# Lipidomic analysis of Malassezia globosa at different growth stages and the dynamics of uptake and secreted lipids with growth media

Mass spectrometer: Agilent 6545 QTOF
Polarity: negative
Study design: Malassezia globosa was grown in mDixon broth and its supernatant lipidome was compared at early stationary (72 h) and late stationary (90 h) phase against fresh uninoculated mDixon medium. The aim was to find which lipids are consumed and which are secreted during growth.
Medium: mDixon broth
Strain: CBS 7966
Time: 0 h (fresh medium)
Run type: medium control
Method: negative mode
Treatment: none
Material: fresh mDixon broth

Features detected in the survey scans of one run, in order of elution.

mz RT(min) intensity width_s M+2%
221.025 6.77 1.2e3 8 -
132.013 6.79 1.6e3 6 -
918.591 6.79 1.2e3 2 -
103.001 6.82 1.5e3 4 -
488.313 6.82 1.2e3 4 -
873.561 6.83 1.3e3 3 -
467.246 6.85 1.6e3 2 -
829.536 6.85 1.4e3 3 -
483.258 6.85 1.4e3 3 -
394.334 6.86 2.9e3 3 -
313.221 6.87 1.6e3 3 -
531.317 6.88 1.0e3 4 -
263.037 6.91 1.1e3 3 -
426.255 6.93 1.5e3 2 -
471.260 6.93 1.1e3 4 -
417.323 6.94 1.4e3 5 -
455.247 6.94 1.1e3 5 -
427.253 6.94 1.2e3 3 -
454.249 6.94 1.0e3 5 -
219.029 6.95 1.7e3 8 -
149.005 6.96 1.0e3 3 -
223.029 6.96 1.2e3 3 -
507.123 6.99 2.3e3 3 28
515.323 7.00 2.0e3 34 -
109.041 7.01 1.4e3 2 -
438.254 7.01 1.1e3 4 -
329.250 7.01 2.7e3 3 -
182.988 7.01 1.9e3 3 -
439.252 7.01 1.2e3 4 26
955.971 7.02 1.5e3 14 -
104.021 7.02 1.2e3 3 -
748.515 7.03 1.1e3 2 -
337.206 7.04 1.0e3 2 -
514.326 7.07 1.6e3 10 -
507.123 7.07 1.0e3 3 -
113.003 7.07 1.8e3 8 -
175.004 7.10 2.7e3 17 -
663.146 7.10 1.2e3 3 -
217.034 7.10 1.1e3 5 -
635.134 7.10 2.4e3 2 -
174.024 7.11 1.3e3 22 -
190.019 7.13 1.6e3 1 -
177.016 7.13 1.1e3 9 -
174.007 7.14 2.4e3 20 -
396.219 7.14 1.0e3 4 -
724.518 7.15 1.7e3 3 -
186.007 7.15 1.5e3 13 -
306.253 7.15 1.1e3 2 -
160.010 7.15 1.1e3 5 -
220.028 7.15 1.3e3 10 -
486.313 7.16 2.2e3 22 -
233.009 7.16 2.1e3 13 -
232.013 7.16 1.5e3 13 -
385.297 7.17 3.2e3 3 -
104.997 7.17 1.8e3 3 -
247.025 7.20 1.5e3 16 -
156.014 7.20 1.2e3 4 -
146.012 7.21 1.4e3 9 -
693.484 7.21 1.2e3 3 -
129.021 7.22 1.8e3 7 -
649.455 7.22 1.3e3 3 -
247.061 7.22 1.2e3 3 -
112.007 7.22 1.0e3 12 -
157.015 7.22 3.1e3 35 -
248.024 7.22 2.5e3 8 -
187.004 7.23 2.2e3 5 -
249.021 7.23 1.7e3 15 -
201.023 7.23 1.6e3 4 -
143.901 7.23 1.5e3 4 -
605.430 7.23 1.7e3 3 -
561.403 7.25 2.9e3 3 -
473.350 7.25 3.0e3 3 -
175.021 7.26 1.5e3 3 -
982.990 7.27 2.8e3 15 -
149.004 7.28 1.0e3 3 -
109.041 7.30 1.8e3 3 -
418.325 7.30 1.1e3 2 -
281.250 7.31 2.4e3 4 -
430.334 7.31 2.1e3 3 -
253.219 7.31 1.1e3 4 -
299.027 7.31 1.3e3 5 -
395.263 7.32 2.9e3 4 -
481.334 7.32 1.4e3 6 -
313.167 7.32 1.3e3 3 -
410.329 7.32 1.1e3 5 -
533.457 7.32 1.1e3 4 -
809.558 7.32 1.0e3 2 -
442.249 7.32 3.1e3 3 -
301.239 7.32 3.0e3 3 -
309.175 7.32 3.0e3 3 -
431.263 7.32 2.6e3 3 -
275.169 7.32 2.3e3 3 -
665.462 7.32 2.2e3 3 -
343.248 7.32 2.2e3 3 -
353.202 7.32 2.1e3 4 -
429.269 7.32 2.1e3 3 -
459.297 7.32 2.0e3 4 -
117.000 7.32 1.8e3 3 -
863.718 7.32 1.3e3 2 -
653.493 7.32 1.3e3 1 -
422.231 7.32 1.3e3 3 -
439.344 7.32 1.2e3 2 -
365.238 7.32 1.2e3 3 -
712.552 7.32 1.2e3 4 -
403.252 7.32 1.1e3 2 -
384.247 7.32 1.1e3 3 -
485.278 7.32 1.1e3 2 -
368.248 7.32 1.1e3 3 -
139.007 7.33 3.1e3 3 -
1199.929 7.33 2.8e3 2 -
385.243 7.33 2.4e3 2 -
147.008 7.33 2.4e3 2 -
428.251 7.33 2.3e3 2 -
355.159 7.33 2.2e3 3 -
130.000 7.33 2.2e3 3 -
400.238 7.33 2.2e3 3 -
303.201 7.33 2.2e3 3 -
340.237 7.33 2.1e3 2 -
239.096 7.33 2.1e3 2 -
667.500 7.33 2.0e3 2 -
451.294 7.33 1.9e3 6 40
1198.930 7.33 1.7e3 2 -
397.228 7.33 1.7e3 3 -
465.306 7.33 1.6e3 3 -
368.318 7.33 1.5e3 2 -
313.218 7.33 1.5e3 6 -
217.034 7.33 1.4e3 2 -
455.266 7.33 1.4e3 2 -
469.285 7.33 1.3e3 3 -
483.240 7.33 1.3e3 2 -
433.259 7.33 1.2e3 3 -
471.293 7.33 1.2e3 2 -
357.229 7.33 1.2e3 2 -
360.243 7.33 1.1e3 2 -
666.536 7.33 1.1e3 2 -
447.296 7.33 1.1e3 3 -
342.251 7.33 1.1e3 3 -
487.252 7.33 1.0e3 3 -
205.014 7.33 3.3e3 3 -
430.250 7.33 3.2e3 3 -
429.249 7.33 3.0e3 3 -
327.237 7.33 2.7e3 3 -
204.017 7.33 2.6e3 3 -
457.299 7.33 2.5e3 3 -
256.268 7.33 2.3e3 4 -
837.719 7.33 2.3e3 2 -
321.212 7.33 2.2e3 3 -
623.493 7.33 2.2e3 3 -
361.239 7.33 1.9e3 2 -
104.997 7.33 1.9e3 2 -
190.020 7.33 1.8e3 3 -
381.248 7.33 1.7e3 4 -
103.002 7.33 1.6e3 3 -
1227.940 7.33 1.6e3 2 -
340.234 7.33 1.6e3 2 -
653.483 7.33 1.5e3 2 -
441.255 7.33 1.4e3 4 -
449.311 7.33 1.4e3 4 -
113.003 7.33 1.4e3 2 -
104.021 7.33 1.3e3 3 -
664.466 7.33 1.3e3 2 -
652.488 7.33 1.1e3 3 -
463.326 7.33 1.1e3 5 -
792.716 7.33 1.0e3 2 -
371.244 7.33 1.0e3 3 -
385.190 7.33 1.0e3 2 -
105.017 7.34 3.2e3 3 -
431.246 7.34 2.7e3 3 -
456.263 7.34 2.6e3 2 -
667.535 7.34 2.2e3 4 -
425.259 7.34 2.1e3 3 51
693.476 7.34 1.8e3 3 -
473.280 7.34 1.7e3 2 -
372.246 7.34 1.6e3 3 -
671.101 7.34 1.4e3 3 -
692.479 7.34 1.4e3 3 -
326.240 7.34 1.2e3 2 -
353.217 7.34 1.2e3 3 -
369.245 7.34 1.2e3 4 -
435.295 7.34 1.2e3 4 -
432.260 7.34 1.1e3 3 -
116.003 7.34 1.1e3 1 -
835.708 7.34 1.1e3 3 -
595.482 7.34 1.1e3 3 -
189.023 7.34 1.0e3 6 -
443.300 7.35 2.4e3 3 -
115.921 7.35 2.2e3 4 -
582.481 7.35 2.0e3 3 -
410.283 7.35 1.9e3 4 -
473.310 7.35 1.6e3 4 -
355.287 7.35 3.0e3 3 -
745.613 7.35 3.0e3 5 25
438.314 7.35 1.8e3 4 -
458.302 7.35 1.4e3 4 -
456.302 7.35 1.1e3 6 -
489.280 7.36 1.4e3 6 -
697.545 7.36 1.0e3 4 -
239.060 7.36 2.6e3 3 -
417.324 7.37 3.0e3 3 -
223.029 7.37 2.5e3 3 -
